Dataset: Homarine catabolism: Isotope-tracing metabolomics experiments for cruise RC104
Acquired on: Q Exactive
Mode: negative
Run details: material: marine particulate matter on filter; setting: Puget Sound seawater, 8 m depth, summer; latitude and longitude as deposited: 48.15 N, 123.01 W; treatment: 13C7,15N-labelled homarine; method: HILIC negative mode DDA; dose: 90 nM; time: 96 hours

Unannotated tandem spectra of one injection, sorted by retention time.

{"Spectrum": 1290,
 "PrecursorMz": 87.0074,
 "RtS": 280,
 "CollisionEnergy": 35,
 "mz": [69.9516, 85.0713, 87.0075],
 "intensity": [37, 36, 999]}

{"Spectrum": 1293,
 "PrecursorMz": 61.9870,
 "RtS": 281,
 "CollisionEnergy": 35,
 "mz": [60.9919, 61.9871, 61.9952],
 "intensity": [8, 999, 416]}

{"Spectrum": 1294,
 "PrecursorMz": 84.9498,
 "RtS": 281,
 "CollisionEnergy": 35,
 "mz": [68.9550, 84.9499],
 "intensity": [46, 999]}

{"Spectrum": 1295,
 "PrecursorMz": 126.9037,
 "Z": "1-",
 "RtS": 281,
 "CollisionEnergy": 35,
 "mz": [126.9039],
 "intensity": [999]}

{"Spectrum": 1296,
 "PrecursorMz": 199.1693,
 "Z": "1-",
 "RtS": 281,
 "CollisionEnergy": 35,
 "mz": [59.0126, 63.9237, 83.0489, 97.0646, 104.1043, 139.1080, 155.0704, 155.1067, 165.1363, 175.8893, 180.1536, 185.9544, 199.1697],
 "intensity": [78, 27, 37, 50, 32, 29, 35, 28, 30, 27, 29, 26, 999]}

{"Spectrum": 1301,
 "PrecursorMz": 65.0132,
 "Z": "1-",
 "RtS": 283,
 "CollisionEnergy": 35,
 "mz": [64.0054, 64.9690, 65.0132],
 "intensity": [32, 23, 999]}

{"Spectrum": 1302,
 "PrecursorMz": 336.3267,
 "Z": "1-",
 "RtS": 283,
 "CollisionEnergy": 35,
 "mz": [58.0285, 100.8638, 121.8570, 172.1082, 320.3267, 336.3271],
 "intensity": [23, 16, 16, 20, 18, 999]}

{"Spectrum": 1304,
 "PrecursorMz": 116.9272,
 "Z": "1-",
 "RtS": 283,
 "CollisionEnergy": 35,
 "mz": [99.9245, 116.9273],
 "intensity": [200, 999]}

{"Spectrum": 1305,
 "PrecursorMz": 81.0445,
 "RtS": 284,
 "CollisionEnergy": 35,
 "mz": [64.0180, 65.0132, 81.0445],
 "intensity": [51, 180, 999]}

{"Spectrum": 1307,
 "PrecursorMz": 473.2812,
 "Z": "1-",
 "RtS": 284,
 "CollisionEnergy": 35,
 "mz": [76.9123, 78.9574, 116.9769, 205.1589, 223.7718, 374.9807, 457.2517, 473.2822],
 "intensity": [7, 7, 7, 78, 7, 7, 33, 999]}

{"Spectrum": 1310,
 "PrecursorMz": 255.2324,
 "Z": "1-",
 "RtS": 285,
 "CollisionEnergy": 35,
 "mz": [255.0882, 255.2328],
 "intensity": [15, 999]}

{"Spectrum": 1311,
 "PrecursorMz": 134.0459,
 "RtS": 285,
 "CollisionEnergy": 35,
 "mz": [65.0132, 92.0241, 107.0350, 134.0460],
 "intensity": [9, 41, 207, 999]}

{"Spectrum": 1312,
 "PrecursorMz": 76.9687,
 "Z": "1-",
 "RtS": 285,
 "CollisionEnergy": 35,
 "mz": [59.9660, 59.9840, 76.9688],
 "intensity": [34, 13, 999]}

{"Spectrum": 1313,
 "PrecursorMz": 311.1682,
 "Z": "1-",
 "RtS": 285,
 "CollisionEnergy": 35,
 "mz": [56.9945, 59.0832, 82.9528, 83.9344, 111.1332, 166.0529, 183.0114, 184.0193, 188.9385, 204.9122, 206.9490, 219.0802, 266.9143, 311.1686],
 "intensity": [16, 10, 26, 10, 9, 22, 161, 25, 68, 44, 36, 10, 11, 999]}

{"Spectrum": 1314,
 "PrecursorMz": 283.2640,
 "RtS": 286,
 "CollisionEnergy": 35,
 "mz": [283.2641],
 "intensity": [999]}

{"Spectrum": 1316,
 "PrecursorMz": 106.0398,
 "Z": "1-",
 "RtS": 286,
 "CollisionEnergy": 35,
 "mz": [59.9953, 64.0180, 65.0132, 66.9964, 79.9348, 80.0113, 96.9136, 106.0398],
 "intensity": [45, 89, 136, 6, 6, 6, 5, 999]}

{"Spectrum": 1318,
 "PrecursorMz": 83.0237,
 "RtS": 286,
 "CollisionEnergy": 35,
 "mz": [66.9580, 83.0238],
 "intensity": [999, 641]}

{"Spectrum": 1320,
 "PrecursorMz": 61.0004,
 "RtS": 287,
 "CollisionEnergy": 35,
 "mz": [60.9918],
 "intensity": [999]}

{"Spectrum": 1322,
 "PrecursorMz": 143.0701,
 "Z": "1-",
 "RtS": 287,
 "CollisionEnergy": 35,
 "mz": [59.0126, 69.9481, 70.0552, 73.0547, 76.9899, 79.9336, 97.0645, 99.9245, 108.8489, 113.0597, 125.0596, 143.0702],
 "intensity": [243, 100, 142, 125, 149, 105, 191, 376, 105, 214, 195, 999]}

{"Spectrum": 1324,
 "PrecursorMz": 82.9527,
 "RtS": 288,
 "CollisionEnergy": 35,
 "mz": [66.9580, 82.9529],
 "intensity": [55, 999]}

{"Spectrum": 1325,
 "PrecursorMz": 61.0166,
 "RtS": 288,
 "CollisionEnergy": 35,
 "mz": [60.9918],
 "intensity": [999]}

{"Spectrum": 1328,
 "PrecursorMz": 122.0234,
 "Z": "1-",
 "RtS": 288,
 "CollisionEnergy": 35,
 "mz": [56.9945, 69.9818, 73.0368, 94.0284, 102.9893, 119.9317, 122.0234],
 "intensity": [335, 175, 180, 309, 206, 204, 999]}

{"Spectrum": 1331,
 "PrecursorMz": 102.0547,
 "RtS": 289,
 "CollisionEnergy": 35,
 "mz": [57.0157, 61.9871, 64.0358, 73.0282, 84.9235, 102.0548],
 "intensity": [41, 284, 41, 639, 49, 999]}

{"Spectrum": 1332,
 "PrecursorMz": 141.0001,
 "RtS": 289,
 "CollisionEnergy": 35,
 "mz": [63.9611, 68.9911, 69.0334, 74.0802, 74.9925, 97.0284, 132.9543, 141.0004],
 "intensity": [526, 79, 90, 72, 999, 134, 79, 617]}

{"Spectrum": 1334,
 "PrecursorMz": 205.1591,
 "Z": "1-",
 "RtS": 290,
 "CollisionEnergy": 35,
 "mz": [56.9945, 59.9840, 166.0535, 189.1277, 205.1591],
 "intensity": [38, 7, 28, 7, 999]}

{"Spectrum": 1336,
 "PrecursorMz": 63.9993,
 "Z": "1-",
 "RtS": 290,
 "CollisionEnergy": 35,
 "mz": [63.9612, 63.9913, 63.9994],
 "intensity": [19, 999, 178]}

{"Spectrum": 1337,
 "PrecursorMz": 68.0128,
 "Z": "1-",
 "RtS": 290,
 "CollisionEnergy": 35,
 "mz": [50.0024, 55.0060, 55.8805, 57.0753, 58.2552, 58.9748, 61.3216, 62.2850, 65.5629, 68.0129],
 "intensity": [348, 26, 20, 21, 20, 21, 27, 22, 21, 999]}

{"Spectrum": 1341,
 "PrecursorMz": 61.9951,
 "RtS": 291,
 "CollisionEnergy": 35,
 "mz": [61.9871],
 "intensity": [999]}

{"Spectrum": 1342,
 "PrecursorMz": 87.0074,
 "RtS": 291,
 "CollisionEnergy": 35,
 "mz": [51.0394, 87.0075],
 "intensity": [50, 999]}

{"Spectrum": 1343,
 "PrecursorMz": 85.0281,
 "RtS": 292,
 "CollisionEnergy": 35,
 "mz": [68.9550, 85.0282],
 "intensity": [999, 477]}

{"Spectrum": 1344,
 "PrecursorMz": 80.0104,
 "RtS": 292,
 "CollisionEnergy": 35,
 "mz": [61.1225, 61.9695, 63.7046, 66.8724, 68.6326, 72.5943, 73.1033],
 "intensity": [613, 999, 654, 708, 738, 651, 635]}

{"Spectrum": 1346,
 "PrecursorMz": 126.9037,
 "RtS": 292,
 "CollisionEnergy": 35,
 "mz": [126.9038],
 "intensity": [999]}

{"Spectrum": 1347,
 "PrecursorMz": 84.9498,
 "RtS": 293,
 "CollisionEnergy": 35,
 "mz": [68.9550, 84.9499],
 "intensity": [49, 999]}

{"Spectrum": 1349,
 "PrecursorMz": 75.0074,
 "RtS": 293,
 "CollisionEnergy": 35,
 "mz": [51.9021, 59.1601, 59.9660, 66.4744, 72.3753, 72.9919, 75.0075],
 "intensity": [37, 36, 176, 44, 48, 49, 999]}

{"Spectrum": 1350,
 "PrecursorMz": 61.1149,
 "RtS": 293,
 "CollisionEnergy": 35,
 "mz": [60.9918],
 "intensity": [999]}

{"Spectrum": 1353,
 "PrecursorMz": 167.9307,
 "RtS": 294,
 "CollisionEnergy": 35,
 "mz": [61.9871, 79.9561, 81.9518, 82.9528, 96.9588],
 "intensity": [828, 84, 205, 999, 62]}

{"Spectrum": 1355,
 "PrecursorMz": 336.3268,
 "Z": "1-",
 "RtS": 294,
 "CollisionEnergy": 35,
 "mz": [58.0285, 61.9870, 75.8857, 83.0872, 200.1368, 203.8954, 218.8575, 274.8803, 336.3268],
 "intensity": [65, 32, 17, 17, 19, 20, 53, 31, 999]}

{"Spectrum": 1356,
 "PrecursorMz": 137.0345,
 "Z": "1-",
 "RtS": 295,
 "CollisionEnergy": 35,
 "mz": [65.9972, 93.0445, 108.0203, 130.1367, 137.0346],
 "intensity": [135, 999, 139, 85, 416]}

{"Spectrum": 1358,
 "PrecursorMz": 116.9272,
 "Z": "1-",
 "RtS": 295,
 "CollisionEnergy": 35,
 "mz": [73.0282, 99.9245, 116.9273],
 "intensity": [12, 187, 999]}

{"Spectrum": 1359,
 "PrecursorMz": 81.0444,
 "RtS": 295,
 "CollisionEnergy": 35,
 "mz": [64.0180, 65.0132, 81.0445],
 "intensity": [54, 174, 999]}

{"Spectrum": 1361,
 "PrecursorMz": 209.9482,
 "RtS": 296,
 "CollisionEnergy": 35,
 "mz": [61.9871, 141.0005, 156.0115, 209.9484],
 "intensity": [999, 63, 60, 477]}

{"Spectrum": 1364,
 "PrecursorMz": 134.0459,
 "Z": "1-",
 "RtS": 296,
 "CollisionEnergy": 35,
 "mz": [92.0241, 107.0351, 134.0461],
 "intensity": [43, 203, 999]}

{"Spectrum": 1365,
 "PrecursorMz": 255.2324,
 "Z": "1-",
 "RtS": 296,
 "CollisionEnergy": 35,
 "mz": [255.0885, 255.2327],
 "intensity": [9, 999]}

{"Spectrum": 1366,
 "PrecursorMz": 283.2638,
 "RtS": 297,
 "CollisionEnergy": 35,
 "mz": [283.2639],
 "intensity": [999]}

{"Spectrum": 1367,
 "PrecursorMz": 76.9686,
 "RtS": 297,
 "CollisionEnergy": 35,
 "mz": [59.9660, 59.9840, 76.9687],
 "intensity": [37, 30, 999]}

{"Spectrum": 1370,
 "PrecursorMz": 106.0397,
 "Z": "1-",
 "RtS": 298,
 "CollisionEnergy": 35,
 "mz": [59.9953, 64.0180, 65.0133, 79.0289, 106.0399],
 "intensity": [23, 111, 128, 6, 999]}

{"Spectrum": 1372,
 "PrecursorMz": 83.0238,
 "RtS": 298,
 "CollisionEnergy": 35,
 "mz": [66.9579, 83.0238],
 "intensity": [615, 999]}

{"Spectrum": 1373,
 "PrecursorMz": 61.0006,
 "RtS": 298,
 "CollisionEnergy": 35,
 "mz": [60.9918],
 "intensity": [999]}

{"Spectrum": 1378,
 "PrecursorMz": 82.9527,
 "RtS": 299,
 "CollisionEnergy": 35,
 "mz": [66.9580, 82.9529],
 "intensity": [52, 999]}

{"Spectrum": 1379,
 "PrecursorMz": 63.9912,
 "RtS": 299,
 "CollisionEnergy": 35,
 "mz": [63.9913],
 "intensity": [999]}

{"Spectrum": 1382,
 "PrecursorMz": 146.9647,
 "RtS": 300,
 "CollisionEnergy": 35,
 "mz": [61.9871],
 "intensity": [999]}

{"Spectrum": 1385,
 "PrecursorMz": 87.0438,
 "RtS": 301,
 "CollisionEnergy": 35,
 "mz": [53.9612, 75.9489, 87.0438],
 "intensity": [30, 31, 999]}

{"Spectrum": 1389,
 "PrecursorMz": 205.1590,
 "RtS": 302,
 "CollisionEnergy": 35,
 "mz": [56.9945, 61.9871, 166.0535, 189.1269, 205.1591],
 "intensity": [7, 17, 17, 5, 999]}

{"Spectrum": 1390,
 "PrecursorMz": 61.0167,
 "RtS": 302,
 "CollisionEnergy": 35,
 "mz": [60.9918],
 "intensity": [999]}

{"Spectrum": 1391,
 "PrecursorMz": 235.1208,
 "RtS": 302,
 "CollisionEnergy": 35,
 "mz": [126.9038, 177.0912, 190.0991, 203.0704, 205.0649, 207.1385, 216.1023, 217.0867, 217.1100, 218.0942, 220.0973, 220.1465, 221.0503, 235.1210],
 "intensity": [19, 335, 25, 19, 12, 43, 14, 41, 50, 153, 55, 22, 18, 999]}

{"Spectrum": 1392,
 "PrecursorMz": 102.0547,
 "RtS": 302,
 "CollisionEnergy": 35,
 "mz": [55.0175, 61.9871, 65.9330, 73.0282, 102.0547],
 "intensity": [51, 807, 61, 819, 999]}

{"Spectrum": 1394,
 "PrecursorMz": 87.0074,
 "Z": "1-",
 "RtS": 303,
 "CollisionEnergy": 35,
 "mz": [52.8411, 55.5418, 55.6164, 64.8698, 65.5188, 66.2781, 68.2800, 70.2780, 73.2883, 75.8439, 82.1291, 87.0074],
 "intensity": [76, 84, 88, 82, 90, 79, 74, 90, 91, 81, 83, 999]}

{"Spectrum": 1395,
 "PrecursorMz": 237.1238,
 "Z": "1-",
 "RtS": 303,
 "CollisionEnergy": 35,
 "mz": [56.0714, 61.9871, 82.9556, 103.8890, 108.9960, 136.1287, 150.1280, 193.1338, 219.7601, 219.7723, 237.1241],
 "intensity": [6, 11, 7, 7, 7, 7, 8, 64, 16, 17, 999]}

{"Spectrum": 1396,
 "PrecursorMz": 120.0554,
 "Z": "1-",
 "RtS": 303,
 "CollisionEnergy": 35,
 "mz": [61.9871, 63.9344, 65.0133, 79.0288, 120.0555],
 "intensity": [126, 51, 60, 60, 999]}

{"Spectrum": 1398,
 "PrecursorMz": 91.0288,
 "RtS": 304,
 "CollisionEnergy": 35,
 "mz": [50.0023, 50.9120, 59.9660, 68.9125, 74.9895, 75.9610, 91.0289],
 "intensity": [174, 31, 55, 33, 530, 102, 999]}

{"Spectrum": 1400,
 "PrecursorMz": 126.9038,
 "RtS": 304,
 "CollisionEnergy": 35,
 "mz": [126.9038],
 "intensity": [999]}

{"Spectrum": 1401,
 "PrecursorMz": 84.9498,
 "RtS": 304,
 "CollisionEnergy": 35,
 "mz": [68.9550, 84.9499],
 "intensity": [44, 999]}

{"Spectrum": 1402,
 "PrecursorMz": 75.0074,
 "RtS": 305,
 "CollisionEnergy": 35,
 "mz": [59.9660, 61.4639, 63.5637, 64.1288, 72.7120, 75.0075],
 "intensity": [348, 33, 37, 32, 38, 999]}

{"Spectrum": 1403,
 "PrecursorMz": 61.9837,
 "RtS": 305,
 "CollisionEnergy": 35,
 "mz": [61.9871],
 "intensity": [999]}

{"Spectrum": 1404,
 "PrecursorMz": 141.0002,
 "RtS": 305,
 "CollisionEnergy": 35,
 "mz": [52.9235, 63.9612, 69.0334, 74.9925, 93.0332, 95.9332, 97.0282, 135.0505, 141.0004],
 "intensity": [135, 999, 381, 798, 358, 546, 240, 157, 759]}

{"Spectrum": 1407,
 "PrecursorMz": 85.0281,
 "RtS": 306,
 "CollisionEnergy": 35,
 "mz": [68.9550, 85.0283],
 "intensity": [999, 637]}

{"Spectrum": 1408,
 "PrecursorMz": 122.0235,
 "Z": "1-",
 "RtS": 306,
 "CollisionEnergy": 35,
 "mz": [58.0666, 61.9870, 105.0327, 105.1026, 122.0234],
 "intensity": [227, 299, 240, 232, 999]}

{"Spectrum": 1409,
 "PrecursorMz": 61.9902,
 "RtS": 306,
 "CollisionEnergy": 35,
 "mz": [61.9871],
 "intensity": [999]}

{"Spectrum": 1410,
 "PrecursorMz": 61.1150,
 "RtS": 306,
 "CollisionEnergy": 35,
 "mz": [60.9918],
 "intensity": [999]}

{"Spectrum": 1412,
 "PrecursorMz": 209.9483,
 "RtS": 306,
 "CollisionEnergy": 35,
 "mz": [61.9871, 209.9484],
 "intensity": [999, 492]}

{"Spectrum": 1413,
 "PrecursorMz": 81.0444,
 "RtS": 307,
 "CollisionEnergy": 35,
 "mz": [64.0180, 65.0133, 75.9547, 81.0445],
 "intensity": [51, 177, 5, 999]}

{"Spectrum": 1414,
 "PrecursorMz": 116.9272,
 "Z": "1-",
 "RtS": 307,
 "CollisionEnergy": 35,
 "mz": [73.0283, 99.9245, 116.9273],
 "intensity": [9, 195, 999]}

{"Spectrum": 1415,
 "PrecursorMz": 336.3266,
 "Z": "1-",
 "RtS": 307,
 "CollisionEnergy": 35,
 "mz": [58.0286, 61.9872, 62.9444, 75.9724, 76.0606, 94.9320, 119.1073, 119.1245, 158.9507, 219.2065, 274.8810, 318.8871, 336.3272],
 "intensity": [38, 35, 19, 15, 16, 15, 15, 18, 17, 77, 40, 29, 999]}

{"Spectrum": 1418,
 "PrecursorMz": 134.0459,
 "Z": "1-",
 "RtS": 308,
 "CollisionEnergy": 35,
 "mz": [92.0242, 107.0351, 134.0461],
 "intensity": [44, 188, 999]}
